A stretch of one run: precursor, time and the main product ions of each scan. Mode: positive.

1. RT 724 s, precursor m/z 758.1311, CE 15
125.0024:16 165.8161:15 184.0754:100 367.9741:19 392.2255:16 509.6573:23 567.0924:26 577.3375:15 578.3580:16 634.7474:16 722.1875:16 736.6272:15 744.4520:25 746.7971:18 747.0829:24 747.4687:17 750.0100:20 755.5068:14

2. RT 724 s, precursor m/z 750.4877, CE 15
373.2176:100 471.2813:56 519.9184:59 544.5486:71 579.9130:77 585.6022:60 604.7001:75 619.1400:54 641.2068:65 696.5184:95 718.7839:70 736.4056:84 738.8392:82 739.4736:95 740.4235:82 740.4562:59 744.3264:92 745.4728:71

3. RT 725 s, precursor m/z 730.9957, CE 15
321.3488:53 404.2353:51 454.0211:54 481.6944:61 551.8115:71 588.5835:61 588.6463:61 618.6202:85 636.3326:73 642.4060:86 647.3965:57 701.0958:57 706.8751:56 707.0150:95 723.4449:65 723.7466:73 725.3450:100 730.9918:55

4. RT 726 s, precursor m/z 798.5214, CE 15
379.4049:79 445.5278:53 485.2917:75 497.1384:100 628.1380:44 632.1505:61 639.8745:48 643.6260:63 702.2235:76 713.1754:71 724.1843:46 756.6055:94 757.4680:57 772.2932:68 777.6230:71 787.7010:65 796.4979:50 798.5319:48

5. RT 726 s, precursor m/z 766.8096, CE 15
329.1870:88 354.2557:73 363.9419:65 499.3111:65 536.1378:66 544.0388:60 565.1676:83 567.0879:74 602.1253:72 638.0850:69 639.7856:97 738.9590:59 746.4740:73 754.2180:87 755.2993:95 757.7978:100 757.9596:77 758.6734:89

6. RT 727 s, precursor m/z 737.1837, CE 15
377.2182:34 398.9059:35 451.1005:40 490.1949:36 515.5091:53 523.3228:61 524.9938:38 532.0004:54 556.9451:48 650.4095:63 703.4020:40 709.9411:56 712.9485:65 715.0586:100 727.3123:37 728.1578:73 731.2140:34 732.4736:45

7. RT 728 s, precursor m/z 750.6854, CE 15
180.9053:40 426.2560:60 492.5059:69 498.3344:45 520.6112:100 537.7172:59 548.8372:44 556.3503:48 589.2037:42 592.6941:48 603.1261:52 681.8364:60 706.4425:39 721.9761:42 729.0637:87 735.3005:55 743.0599:45 744.9886:46

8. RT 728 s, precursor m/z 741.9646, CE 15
281.1591:40 417.4622:50 455.9546:55 502.5027:43 574.5504:53 594.6943:35 598.0375:39 630.2453:80 666.6564:46 672.7515:36 689.7540:36 691.4518:40 698.4541:37 725.6015:75 729.6514:67 731.4643:100 731.6162:50 732.7627:36

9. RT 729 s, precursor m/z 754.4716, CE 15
341.7179:49 394.2432:56 446.0286:60 519.9849:67 522.1216:42 542.1231:43 548.3542:48 567.5134:99 577.6860:41 587.8751:47 588.1169:67 604.8755:58 630.3828:100 652.4467:43 706.1770:42 728.5433:43 740.4650:47 752.9636:74

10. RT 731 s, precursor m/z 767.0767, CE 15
395.9391:45 615.8448:36 632.1451:42 659.8453:40 689.4448:35 720.7985:35 732.5863:75 732.7159:44 734.7020:42 737.9604:65 743.0275:52 743.8342:42 751.4693:53 752.9778:37 761.2184:42 763.7672:36 763.7789:100 767.0836:54

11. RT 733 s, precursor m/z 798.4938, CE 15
89.0623:38 315.1913:51 399.2803:31 486.6532:30 490.3103:36 523.5661:37 547.3477:35 559.7484:36 588.4800:34 629.9673:32 716.7104:32 728.7751:32 730.2597:100 746.2426:53 762.0820:33 777.2306:58 784.9041:36 785.2545:32

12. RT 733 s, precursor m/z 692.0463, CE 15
375.7121:49 472.2831:48 483.0422:52 489.3004:95 533.6407:91 563.3015:83 574.8246:69 582.0327:52 592.3679:80 611.6939:100 612.9463:57 621.3865:76 623.2014:50 633.7839:81 636.3879:86 637.3929:52 669.3903:70 681.9313:59

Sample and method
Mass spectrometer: Waters SYNAPT G2-S
